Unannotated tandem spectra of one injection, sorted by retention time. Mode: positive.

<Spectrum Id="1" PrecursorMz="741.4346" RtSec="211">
<mz_values>91.0470 95.0531 123.0816 133.0848 134.0842 135.0703 181.0816 284.1794 305.1530 306.1595 313.1848 349.1841 437.2350 462.2246 463.2445 479.2411 481.2661 512.4942 525.2770 566.7394 682.8221 710.3114 730.4207 738.3054 738.4507 738.9478 739.4486 741.4289</mz_values>
<intensity_values>2000 1704 1777 4815 1851 2148 1704 1556 2000 2148 1630 2297 2000 2148 2889 1630 2074 1630 2445 1630 1704 1704 3333 1630 9779 8444 5037 10000</intensity_values>
</Spectrum>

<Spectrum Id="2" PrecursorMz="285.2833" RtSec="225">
<mz_values>95.0841 97.0679 103.0739 111.1212 113.1317 117.0894 121.1015 125.1318 131.1082 135.1165 137.1313 139.1120 143.1130 145.1216 149.1374 153.1226 167.1415 168.1422 177.1658 187.1709 201.1864 205.1776 205.1967 215.2035 216.2056 229.2120 243.2261 266.2520</mz_values>
<intensity_values>6303 7123 10000 3973 4383 7673 8360 3562 5343 8493 5207 6303 3700 4797 5890 3152 5753 3152 4933 7807 6577 4383 6577 5890 3425 4383 3288 3973</intensity_values>
</Spectrum>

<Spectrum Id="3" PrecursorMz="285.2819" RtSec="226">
<mz_values>97.0679 99.0405 102.8658 103.0777 117.0928 126.0974 129.1293 136.1190 137.1296 139.1195 143.1083 149.1295 153.1296 153.1576 160.1370 165.1635 173.1485 177.1620 187.1746 192.1644 195.1219 211.0217 219.1913 223.2222 243.2338 247.2411 257.2554 283.1512</mz_values>
<intensity_values>5177 3927 3927 10000 9823 3927 3572 3750 3927 3572 3572 7500 6070 3572 4107 5177 5893 4107 3750 3750 4643 3927 4287 3750 3927 7143 4287 6427</intensity_values>
</Spectrum>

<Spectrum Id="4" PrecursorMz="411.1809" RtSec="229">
<mz_values>116.0494 129.0683 163.1119 171.0914 178.9980 188.1043 217.0825 218.0883 219.0862 231.2055 240.2436 314.0612 332.0592 342.2442 351.1980 359.2330 370.1982 376.2534 390.2355 408.8889 409.1976 409.2469</mz_values>
<intensity_values>623 652 538 567 680 878 10000 2153 538 595 567 538 538 680 482 595 538 397 538 822 567 652</intensity_values>
</Spectrum>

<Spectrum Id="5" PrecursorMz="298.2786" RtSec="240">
<mz_values>95.0822 103.0716 109.0643 109.0996 123.1166 125.0925 132.1082 135.0795 151.1480 165.0935 173.1559 219.2007 221.2248 224.0160 239.2380 240.2452 241.0641 245.0688 257.2467 258.2497 275.2575 276.2659 277.2607 279.1509 282.0483 283.1703 290.1087</mz_values>
<intensity_values>704 741 704 1371 1000 815 704 778 555 778 741 778 667 778 2222 815 815 1111 10000 2815 3740 741 778 704 704 778 741</intensity_values>
</Spectrum>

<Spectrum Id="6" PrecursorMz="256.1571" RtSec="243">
<mz_values>95.0841 100.0840 103.0744 105.0327 106.0372 108.0927 109.1065 117.0914 118.0942 121.0979 123.1186 125.0996 135.1174 145.1193 149.1305 153.1281 159.1355 161.9005 163.0746 163.1442 164.0785 166.0067 195.9108 197.0095 215.1974 220.2174 229.2196 237.2250</mz_values>
<intensity_values>572 545 1389 1035 627 654 735 2371 627 518 627 545 572 899 927 545 790 518 10000 518 735 518 545 545 1008 599 1335 627</intensity_values>
</Spectrum>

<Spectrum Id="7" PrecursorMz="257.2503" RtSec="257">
<mz_values>95.0895 97.0633 103.0748 107.0864 109.1010 111.0835 117.0915 126.0947 131.1071 137.1313 139.1086 149.1357 151.1466 159.1363 177.1608 181.1646 182.0085 187.1595 195.1749 195.9088 197.1324 202.1975 224.2096 227.1636 230.2394 239.1265 245.0690 245.1063</mz_values>
<intensity_values>3860 4735 10000 7018 4208 4384 7369 3685 6315 5613 3509 3685 4384 6839 3860 4036 3509 4036 9298 3860 4036 4036 3509 3509 3685 3860 3509 9119</intensity_values>
</Spectrum>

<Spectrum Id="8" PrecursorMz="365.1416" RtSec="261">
<mz_values>133.0996 149.1320 304.2942 317.1802 363.2615</mz_values>
<intensity_values>7503 6783 7140 10000 7503</intensity_values>
</Spectrum>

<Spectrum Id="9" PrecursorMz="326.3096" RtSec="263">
<mz_values>95.0841 97.0640 98.1049 109.1017 117.0885 123.1156 127.1467 131.1047 132.1129 137.1346 159.1398 171.1357 173.1507 177.1674 179.1817 244.0429 260.1240 267.2636 279.8623 285.2771 286.2797 290.1733 303.2874 304.2897 307.9293 311.0702 317.3025</mz_values>
<intensity_values>723 781 665 751 607 1243 607 607 549 636 607 549 607 578 607 607 781 1098 693 10000 1763 578 2600 1127 636 549 665</intensity_values>
</Spectrum>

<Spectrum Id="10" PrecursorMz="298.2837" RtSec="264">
<mz_values>97.1015 99.0762 103.0716 104.0773 109.1017 113.1296 114.0641 123.1103 125.0925 127.1444 135.1188 159.1370 173.1495 192.9812 196.1760 210.0900 238.2173 239.2346 240.2357 257.2476 258.2520 266.7033 269.1147 275.2577 279.1343 282.1486</mz_values>
<intensity_values>671 579 701 701 701 579 671 579 610 579 579 518 579 823 884 640 579 3354 1067 10000 2042 671 610 3201 610 640</intensity_values>
</Spectrum>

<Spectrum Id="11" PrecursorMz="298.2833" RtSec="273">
<mz_values>98.1069 109.0967 129.0864 137.1299 149.0956 159.1423 191.1729 215.2099 221.2255 228.1173 231.9469 239.2404 240.2343 241.2343 257.2465 258.2516 259.2524 261.2763 275.2565 276.2668 277.2589</mz_values>
<intensity_values>743 483 743 781 781 706 967 892 520 743 781 2119 1115 595 10000 1450 1115 706 3384 743 558</intensity_values>
</Spectrum>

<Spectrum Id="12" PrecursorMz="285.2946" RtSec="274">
<mz_values>95.0880 97.0660 101.0618 103.0751 106.0840 111.1158 117.0885 121.1023 127.1109 139.1081 143.1097 151.1077 153.1257 158.1283 163.1499 201.1950 215.2009 216.0362 223.2006 225.2170 229.2118 240.2301 241.2381 242.2418 257.1951 265.2540 267.1971 269.9569</mz_values>
<intensity_values>837 837 1065 1597 1065 798 1293 837 1407 951 989 798 1750 798 837 1027 798 798 989 913 1027 10000 1673 798 837 760 875 1103</intensity_values>
</Spectrum>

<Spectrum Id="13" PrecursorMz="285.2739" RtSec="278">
<mz_values>97.0629 103.0736 106.0848 111.1150 117.0920 125.1349 135.1153 145.1223 149.1297 153.1267 163.1477 181.1566 187.0725 191.1736 205.1798 209.1884 215.2013 229.2239 240.0683 240.2333 241.2352 251.2325 252.0178 266.0901 268.1535</mz_values>
<intensity_values>2184 2299 2413 2759 3103 2413 3218 4253 2299 2874 2184 2184 2759 2874 2644 1609 2299 2299 2184 10000 3333 2644 2644 2184 2184</intensity_values>
</Spectrum>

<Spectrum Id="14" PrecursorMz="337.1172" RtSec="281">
<mz_values>126.9270 161.9005 165.1190 203.1116 239.1018 248.1693 250.1495 255.2441 279.0745 287.0319 296.0412 317.2824 335.1752 335.2235</mz_values>
<intensity_values>6844 5000 5261 5789 5261 5528 5000 5000 5789 5261 5000 3683 4475 10000</intensity_values>
</Spectrum>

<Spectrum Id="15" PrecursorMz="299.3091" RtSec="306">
<mz_values>103.0758 111.1171 113.1382 121.0995 123.1170 127.1468 153.0742 176.9269 187.1678 201.1808 214.9040 215.1985 239.1605 239.2097 239.2380 257.2461 258.2487 259.2559 263.2407 268.2617 269.2584 275.1067 275.2561 276.2570 282.2801 284.2567 297.1611 299.3078</mz_values>
<intensity_values>871 795 1174 644 720 757 757 795 1061 795 871 720 720 720 1553 10000 1288 833 720 2766 720 720 2727 757 1212 757 1591 3560</intensity_values>
</Spectrum>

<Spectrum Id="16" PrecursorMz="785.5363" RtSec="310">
<mz_values>109.1038 135.0749 136.0842 167.0561 211.1989 212.2133 265.1211 268.2633 268.9548 269.2664 270.2689 300.0846 367.1929 371.3248 371.9372 372.2796 372.3301 373.1729 373.3238 412.2530 437.2031 545.0878 575.9586 590.1686 627.0338 771.3558 781.9830</mz_values>
<intensity_values>410 337 278 278 834 293 337 10000 337 2401 249 337 249 6938 322 264 1537 293 586 278 293 278 322 337 278 278 278</intensity_values>
</Spectrum>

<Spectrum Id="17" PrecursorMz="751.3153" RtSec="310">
<mz_values>189.0463 336.1827 337.1059 337.1940 337.2328 364.0273 416.2087 437.1921 438.1952 439.1912 477.1367 658.3876 707.3734 714.2111 719.1131 723.4167</mz_values>
<intensity_values>592 717 467 592 467 717 654 10000 4331 1246 592 592 592 592 685 654</intensity_values>
</Spectrum>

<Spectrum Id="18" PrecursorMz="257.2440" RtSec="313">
<mz_values>101.0590 103.0735 111.0793 146.1269 160.1421 161.0618 187.1695 203.1116 209.0480 215.2012 219.2093 239.1313 244.2106 255.2632 257.2464</mz_values>
<intensity_values>376 1288 358 358 429 358 376 376 358 340 465 608 429 358 10000</intensity_values>
</Spectrum>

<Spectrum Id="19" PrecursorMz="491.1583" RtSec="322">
<mz_values>105.0332 106.0370 149.0600 179.0017 213.1266 249.0495 267.0513 286.0660 325.2904 334.0959 335.1012 336.0869 336.9976 345.0676 371.0779 372.0810 377.4327 389.0957 475.1077 476.1089 488.3069</mz_values>
<intensity_values>762 257 1631 328 204 301 461 213 204 10000 807 319 222 204 1055 293 204 550 1587 381 213</intensity_values>
</Spectrum>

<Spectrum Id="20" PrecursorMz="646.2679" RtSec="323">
<mz_values>105.0335 149.0589 150.0626 315.1210 316.1244 332.1458 337.1041</mz_values>
<intensity_values>536 3831 356 1337 288 515 10000</intensity_values>
</Spectrum>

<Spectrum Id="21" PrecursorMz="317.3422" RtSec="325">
<mz_values>105.0320 106.0335 121.0628 126.1197 128.9871 141.1636 149.0594 150.0616 159.9695 191.0169 201.0230 219.2095 223.2103 236.0190 247.9813 250.1557 256.1692 279.2272 292.0896 298.3064 299.2551</mz_values>
<intensity_values>1951 1454 709 674 780 816 10000 2553 886 816 709 709 709 851 674 674 674 1313 745 1135 709</intensity_values>
</Spectrum>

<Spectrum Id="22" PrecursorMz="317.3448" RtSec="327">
<mz_values>105.0322 106.0356 149.0601 150.0594 151.1150 153.1281 161.1380 195.1776 205.1597 258.2834 270.2770 272.8653 278.1155 297.2637 298.3112</mz_values>
<intensity_values>1927 1491 10000 1242 1491 1429 1429 1367 1429 1242 1305 1242 1242 1429 1181</intensity_values>
</Spectrum>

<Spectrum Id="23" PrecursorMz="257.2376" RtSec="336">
<mz_values>91.0527 97.0993 104.0773 105.0327 159.1388 163.0736 173.1521 187.1730 202.1947 209.1832 213.1209 219.2001 221.1920 222.1935 233.9315 237.2226 239.2094 241.1444 255.1934</mz_values>
<intensity_values>4260 4260 4075 4446 3150 3704 4446 3519 4075 3519 3704 3150 10000 3704 3890 3335 6671 4446 3704</intensity_values>
</Spectrum>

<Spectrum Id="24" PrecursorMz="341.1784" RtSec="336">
<mz_values>105.0339 107.0459 115.0550 117.0734 119.0500 123.1112 131.0478 133.0641 135.0814 141.9575 145.0670 147.0783 151.1443 154.0077 158.0707 161.0943 163.0737 173.0948 191.0170 191.1064 192.1090 209.1157 213.0919 225.1722 233.0899 323.1656 325.1440 339.1791</mz_values>
<intensity_values>842 1193 772 772 1228 772 947 3369 1438 1053 1368 737 983 737 772 1404 2842 1509 1017 10000 2808 807 807 772 772 1158 3508 1017</intensity_values>
</Spectrum>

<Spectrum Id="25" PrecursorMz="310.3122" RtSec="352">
<mz_values>113.0577 117.9937 132.0922 135.0772 139.0738 139.1207 151.0905 179.1790 247.9970 248.8838 271.2605 273.2168 280.3018 290.0342 291.1899 292.3064 303.1819 310.3088</mz_values>
<intensity_values>651 684 717 814 749 847 619 651 717 619 619 684 554 651 1075 1075 684 10000</intensity_values>
</Spectrum>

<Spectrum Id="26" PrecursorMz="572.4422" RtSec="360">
<mz_values>105.0327 149.0600 166.0912 183.9070 193.0943 194.0866 206.1033 222.1452 261.1110 311.2930 315.2145 342.1052 372.2592 441.2744 506.9414 528.6377 533.1133 545.4219 553.3514 569.2978</mz_values>
<intensity_values>9141 8857 6855 5430 6284 4570 6284 7144 5430 6284 6001 10000 6284 5430 6855 5430 5430 5713 6284 5430</intensity_values>
</Spectrum>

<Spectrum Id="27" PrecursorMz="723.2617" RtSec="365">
<mz_values>107.0452 133.0950 139.0808 145.0953 243.0096 305.3459 365.1396 381.1087 382.1129 382.9608 383.1102 441.0949 534.0043 547.1041 550.7654 721.2579</mz_values>
<intensity_values>548 603 603 548 548 795 850 10000 1781 603 1205 521 603 630 630 521</intensity_values>
</Spectrum>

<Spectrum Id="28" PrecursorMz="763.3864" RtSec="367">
<mz_values>146.9819 163.0714 181.0040 197.0133 207.0350 221.0567 247.0649 321.1451 351.2070 365.1348 366.1415 419.1830 420.2073 421.1133 421.2322 422.2323 423.0917 423.2317 435.0848 436.0949 437.0900 481.1580 486.2916 582.1495 712.2414 760.2399 760.3683 761.2238</mz_values>
<intensity_values>993 709 449 1205 449 1158 473 1371 449 3215 1915 402 520 378 10000 2340 1017 567 1537 425 473 544 449 520 449 591 473 473</intensity_values>
</Spectrum>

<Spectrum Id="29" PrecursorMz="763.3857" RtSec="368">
<mz_values>221.0511 245.0689 279.2173 295.2310 309.2762 321.1400 365.1332 366.1329 367.1472 382.1170 400.2197 400.2714 419.1751 421.2317 422.2320 423.0886 423.2351 435.0919 437.0801 559.3467 563.5866 566.3228 623.2906 651.5543 666.3187 673.4095 690.1408 733.9035</mz_values>
<intensity_values>966 546 441 441 504 399 3320 1576 714 399 630 441 483 10000 2646 1135 630 1050 798 525 525 462 483 462 462 462 441 483</intensity_values>
</Spectrum>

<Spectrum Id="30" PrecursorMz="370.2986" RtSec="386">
<mz_values>106.0539 128.1507 132.0968 139.0737 165.0921 175.9495 177.9091 209.1112 221.2335 227.1255 228.1293 238.9050 324.3246 325.3279 368.4231</mz_values>
<intensity_values>3139 2209 2558 2209 1976 2558 2209 4418 2325 7093 4068 2209 10000 3139 2441</intensity_values>
</Spectrum>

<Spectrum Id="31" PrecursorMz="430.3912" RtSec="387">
<mz_values>97.9946 141.0927 287.1681 311.2927 312.2952 313.2954 324.3206 351.1546 373.1996 386.1342 387.1820 405.1403 428.4799 430.3882</mz_values>
<intensity_values>656 570 427 2593 883 484 854 1254 541 627 541 826 684 10000</intensity_values>
</Spectrum>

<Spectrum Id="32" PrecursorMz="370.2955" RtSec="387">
<mz_values>118.0779 119.0868 131.0796 135.1141 164.9249 165.0866 165.1573 185.9780 227.1270 228.1273 268.2704 285.0042 324.3268 325.3300 326.3238 352.2909 367.9028</mz_values>
<intensity_values>2184 2184 2414 2184 2299 5057 2988 2414 9768 7699 4022 2414 10000 2874 4022 2184 3217</intensity_values>
</Spectrum>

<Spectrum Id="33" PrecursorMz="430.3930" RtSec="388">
<mz_values>113.9628 143.0144 190.1330 227.0706 229.1333 233.1188 269.2285 311.2951 312.2998 313.2948 324.3242 325.3188 367.1213 402.1467 408.1454 410.1845 420.7817 427.2945 427.4145 428.3588 430.3871</mz_values>
<intensity_values>420 518 568 370 518 494 568 3308 1062 568 963 469 494 518 469 444 518 346 543 568 10000</intensity_values>
</Spectrum>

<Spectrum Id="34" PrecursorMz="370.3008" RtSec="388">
<mz_values>95.0840 121.0658 133.0788 165.0883 166.0954 186.0023 197.9928 227.1300 228.1292 229.1904 240.1221 244.2166 265.2180 286.8969 299.2617 321.6821 324.3238 325.3262 351.1545 362.3107 368.4128</mz_values>
<intensity_values>2222 2777 2222 2222 2556 2110 2333 7218 4444 2110 2556 2333 2333 2222 2222 2333 10000 1777 3333 2110 1444</intensity_values>
</Spectrum>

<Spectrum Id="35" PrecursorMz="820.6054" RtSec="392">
<mz_values>133.0812 151.0684 283.2618 301.2773 305.1756 328.1905 342.0199 345.1967 349.1717 433.3499 465.9805 538.1840 563.4778 746.6476 803.5850 804.5751 818.9709 820.5960</mz_values>
<intensity_values>850 623 906 1105 567 538 567 623 595 567 652 595 623 595 1473 935 538 10000</intensity_values>
</Spectrum>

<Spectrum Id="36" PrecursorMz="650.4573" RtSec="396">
<mz_values>103.0211 254.1462 326.3059 337.1032 365.1737 365.2877 408.1537 569.3262 632.4520 646.7468 647.4841 648.4557 648.9329 650.4519</mz_values>
<intensity_values>3000 3143 4713 6711 3143 3427 2857 2713 2713 3000 1857 3000 3287 10000</intensity_values>
</Spectrum>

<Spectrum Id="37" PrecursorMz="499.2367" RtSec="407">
<mz_values>105.0332 123.0435 177.0907 178.0940 377.1953 378.2009</mz_values>
<intensity_values>1736 252 10000 1379 1350 669</intensity_values>
</Spectrum>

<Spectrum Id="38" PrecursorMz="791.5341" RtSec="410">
<mz_values>111.0435 133.0873 155.0753 231.1179 283.2598 284.2685 284.3032 331.1794 365.2040 377.1931 393.2098 419.2548 437.2340 459.2140 462.1173 626.0381 644.3220 655.3350 708.8596 719.4892 734.9645 752.4323 783.0338 784.0163 785.4083 785.4871 789.1432 789.4875</mz_values>
<intensity_values>1046 1004 1255 920 10000 2468 1171 1046 837 920 879 670 795 795 837 1004 837 837 1004 963 1046 963 837 920 795 1632 795 837</intensity_values>
</Spectrum>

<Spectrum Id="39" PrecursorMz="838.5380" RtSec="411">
<mz_values>107.9667 128.9532 131.0685 133.0858 232.1528 283.1747 283.2661 284.2640 285.2710 297.1938 320.1508 376.2016 481.2635 526.3137 636.2979 675.4593 774.4515 776.9485 787.9990 796.9772 797.4686 807.4788 835.5473 835.6303 836.0554 836.5601 836.6442 838.5293</mz_values>
<intensity_values>1372 1568 1438 1503 1503 2614 8955 3529 1961 1635 1372 1372 1372 1372 1700 1700 2092 1635 1438 1765 2157 1438 4709 2222 8238 3791 1961 10000</intensity_values>
</Spectrum>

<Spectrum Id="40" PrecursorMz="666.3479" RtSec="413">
<mz_values>107.0472 135.0794 144.0744 147.1163 172.1071 173.0938 185.9834 191.1089 209.1173 247.1301 265.1663 283.1411 283.2569 325.1760 327.2942 381.2118 419.2205 475.2393 493.2549 494.2548 536.9347 625.3107 626.3220 633.6124 640.0897 664.3946 664.4479 666.3440</mz_values>
<intensity_values>1148 2556 926 889 926 1296 889 1333 1630 2111 1037 1111 1741 1037 963 1000 1888 1260 2593 1371 926 1074 1000 926 889 1260 1148 10000</intensity_values>
</Spectrum>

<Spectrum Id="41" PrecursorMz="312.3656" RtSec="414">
<mz_values>93.0708 105.0306 109.0631 111.1200 123.9233 125.1347 149.0585 153.1526 179.1496 252.9020 268.2606 281.2207 297.2532 310.1292 312.3615</mz_values>
<intensity_values>602 486 393 417 463 440 1552 463 486 486 440 463 440 440 10000</intensity_values>
</Spectrum>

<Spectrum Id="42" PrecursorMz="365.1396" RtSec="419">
<mz_values>107.9645 149.0227 202.1493 223.0677 251.0457 303.1540 303.2475 328.2457 335.0549 363.2821 365.1348</mz_values>
<intensity_values>769 615 646 585 492 585 615 523 585 862 10000</intensity_values>
</Spectrum>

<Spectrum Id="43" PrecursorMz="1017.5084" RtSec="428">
<mz_values>106.0375 112.0466 177.0921 178.0921 201.1118 202.1154 217.0834 273.1670 293.1881 377.1930 425.0422 442.2118 495.2564 496.2586 545.2330 599.2809 641.3152 643.3102 696.3708 745.3280 746.3420 798.2003 799.3880 895.4703 945.4523 1013.5692 1014.5457 1017.4993</mz_values>
<intensity_values>425 383 1191 511 638 539 355 1050 312 341 326 369 865 425 397 823 823 425 397 780 610 369 397 482 383 411 425 10000</intensity_values>
</Spectrum>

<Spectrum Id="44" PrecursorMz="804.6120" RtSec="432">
<mz_values>126.0683 131.0727 165.0755 177.1145 178.1186 197.2215 221.1358 282.8033 307.2560 311.2908 321.1261 353.2263 385.7748 471.2354 547.3988 613.3334 701.4944 720.9852 766.9937 769.5397 780.4932 787.5649 787.6989 788.5711 796.4990 797.0375 800.0175 804.6021</mz_values>
<intensity_values>530 581 530 505 581 631 985 530 631 1111 480 480 505 530 454 480 581 555 555 480 707 1212 505 1061 505 505 505 10000</intensity_values>
</Spectrum>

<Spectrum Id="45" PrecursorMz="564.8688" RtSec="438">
<mz_values>100.0522 133.0858 242.1272 283.2634 284.2641 305.1550 319.7420 347.1701 391.1891 438.8057 509.8376 522.1395 553.8749 554.3737 554.8765 555.6711 556.3535 556.4916 556.8611 557.3533 559.0083 562.3138 562.3882 562.4734 562.6667 562.8928 562.9828 564.8630</mz_values>
<intensity_values>516 852 516 10000 1816 516 628 538 493 650 516 516 2377 1884 1412 516 986 561 1614 516 561 1076 5674 762 516 2959 538 5605</intensity_values>
</Spectrum>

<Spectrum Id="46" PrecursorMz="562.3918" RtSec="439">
<mz_values>147.0465 155.0680 177.1066 183.1448 199.0716 241.1228 255.1553 277.1449 283.2614 284.2643 285.2676 288.1480 347.1649 370.1756 375.2012 378.1478 400.2675 479.2454 548.9987 551.9515 552.9094 553.8734 554.3743 554.7810 556.3465 556.8543 557.3431 562.3840</mz_values>
<intensity_values>855 818 855 855 855 892 781 855 10000 5239 1041 818 1115 1152 818 1115 892 818 892 892 855 4312 1821 967 1041 2081 1003 9888</intensity_values>
</Spectrum>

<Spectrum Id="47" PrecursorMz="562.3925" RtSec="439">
<mz_values>129.0909 133.0827 250.1494 257.2458 275.1525 281.2426 283.2629 284.2652 285.2677 307.2570 315.6841 456.8116 457.3344 468.9293 509.8552 548.3557 551.6942 553.8733 554.3733 554.8763 555.3817 556.3513 556.8494 562.3870</mz_values>
<intensity_values>366 599 395 351 453 395 8931 1769 468 351 366 395 351 366 409 366 366 2559 2222 906 497 555 1038 10000</intensity_values>
</Spectrum>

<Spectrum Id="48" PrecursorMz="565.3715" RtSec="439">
<mz_values>100.0502 107.0657 125.0969 133.0840 208.1004 283.2624 284.2662 305.1599 308.2082 342.3803 348.6703 375.1995 492.3914 522.2119 553.8683 554.3698 554.8751 556.3524 556.8596 557.3615 557.8453 562.3268 562.3842 562.5640 562.8890 563.1663 563.3834 565.3648</mz_values>
<intensity_values>561 561 683 1000 659 10000 2488 781 659 561 585 634 683 585 854 1512 1024 1877 927 1024 878 585 3000 585 2512 585 2292 5635</intensity_values>
</Spectrum>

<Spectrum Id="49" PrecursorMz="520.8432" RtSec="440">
<mz_values>109.0290 111.0792 113.1380 146.0932 160.1043 188.1125 199.0883 219.1271 263.1500 283.2620 284.2658 316.1965 321.1737 391.1788 391.2653 437.7815 449.2707 509.8465 510.3521 511.3452 512.3276 512.8253 513.3284 513.8345 518.2911 518.3599 518.8611 520.8398</mz_values>
<intensity_values>521 479 521 542 500 500 500 500 1063 10000 1188 667 521 500 521 521 500 2208 1063 729 3416 2396 1063 500 521 2834 2417 6333</intensity_values>
</Spectrum>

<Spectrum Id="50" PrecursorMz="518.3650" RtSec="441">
<mz_values>112.0431 117.0927 129.0548 131.0659 133.0849 137.0577 174.0715 177.1144 191.0251 283.2634 284.2670 301.0738 305.1582 327.2151 365.1395 380.3002 390.7260 452.2102 482.3447 509.8427 510.3481 510.8455 512.3264 512.8302 516.1461 516.3584 516.4216 518.3624</mz_values>
<intensity_values>621 915 751 654 1111 850 751 1144 784 10000 3301 654 1144 915 654 751 686 719 654 6699 1438 1274 3169 2646 686 1078 654 6831</intensity_values>
</Spectrum>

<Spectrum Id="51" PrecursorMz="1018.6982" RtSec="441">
<mz_values>111.0373 135.1141 137.0670 155.0729 283.2621 284.2667 285.2684 331.1723 340.2060 481.2631 520.9133 545.3243 546.1279 819.7165 832.5110 849.5604 850.5227 850.5749 851.9670 852.0435 852.5264 854.5980 897.6485 974.3469 1001.6705 1002.6592 1016.8906 1018.6857</mz_values>
<intensity_values>439 527 549 461 8901 1868 945 417 417 417 461 417 417 439 417 1187 417 439 417 461 417 483 439 505 461 1099 461 10000</intensity_values>
</Spectrum>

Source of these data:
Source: Homo sapiens
Acquired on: maXis
Study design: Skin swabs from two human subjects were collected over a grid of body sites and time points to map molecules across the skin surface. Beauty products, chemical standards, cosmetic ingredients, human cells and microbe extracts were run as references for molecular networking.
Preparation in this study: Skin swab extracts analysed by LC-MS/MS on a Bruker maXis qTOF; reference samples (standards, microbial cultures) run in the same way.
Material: skin swab
Project: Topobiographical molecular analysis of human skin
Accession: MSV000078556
